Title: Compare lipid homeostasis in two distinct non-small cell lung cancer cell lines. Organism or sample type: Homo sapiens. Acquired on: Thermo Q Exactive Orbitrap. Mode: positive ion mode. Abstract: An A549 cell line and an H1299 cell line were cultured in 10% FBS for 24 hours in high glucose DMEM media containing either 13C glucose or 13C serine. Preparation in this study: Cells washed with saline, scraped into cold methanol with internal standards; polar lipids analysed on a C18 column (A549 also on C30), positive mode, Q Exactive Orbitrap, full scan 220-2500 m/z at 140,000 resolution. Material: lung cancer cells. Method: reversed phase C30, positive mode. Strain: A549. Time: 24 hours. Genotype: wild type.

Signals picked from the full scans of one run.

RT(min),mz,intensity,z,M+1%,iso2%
25.44,990.9179,2.7e5,-,-,-
25.44,830.7708,2.4e5,-,-,-
25.44,540.5346,2.1e5,-,-,-
25.47,961.8910,6.6e5,-,-,-
25.47,519.4052,2.5e5,-,-,-
25.47,694.4962,1.9e5,-,-,-
25.48,966.9130,6.8e5,-,-,-
25.48,978.9515,2.4e5,-,-,-
25.48,994.9329,2.2e5,-,-,-
25.48,269.2585,2.0e5,-,-,-
25.50,382.3160,3.9e5,-,-,-
25.50,970.9284,2.5e5,-,-,-
25.50,1057.9666,2.4e5,-,-,-
25.51,606.4682,2.3e5,-,-,-
25.53,943.9028,7.0e5,1,86,-
25.53,991.9240,4.5e5,1,56,-
25.53,989.9153,4.1e5,-,-,-
25.53,960.8894,4.0e5,-,-,-
25.53,648.6487,3.1e5,-,-,-
25.53,695.6446,2.9e5,-,-,-
25.53,399.1777,2.0e5,-,-,-
25.54,932.8650,6.3e5,1,68,109
25.54,962.8944,5.6e5,-,-,-
25.54,921.7002,2.0e5,-,-,-
25.55,948.9179,1.2e6,1,74,-
25.55,942.8996,6.0e5,-,-,-
25.55,973.9353,5.8e5,1,49,77
25.55,971.9271,3.6e5,1,85,-
25.55,697.5880,2.4e5,-,-,-
25.55,851.6217,2.0e5,-,-,-
25.55,1007.8635,1.8e5,-,-,-
25.57,945.9100,7.5e5,-,-,-
25.57,791.7348,2.1e5,-,-,-
25.57,877.6861,1.9e5,-,-,-
25.58,750.6888,3.4e5,-,-,-
25.58,674.5911,2.0e5,-,-,-
25.60,941.8975,6.8e5,-,-,-
25.60,951.9324,5.7e5,1,64,77
25.61,955.9471,2.9e5,1,85,81
25.61,1269.1411,2.0e5,-,-,-
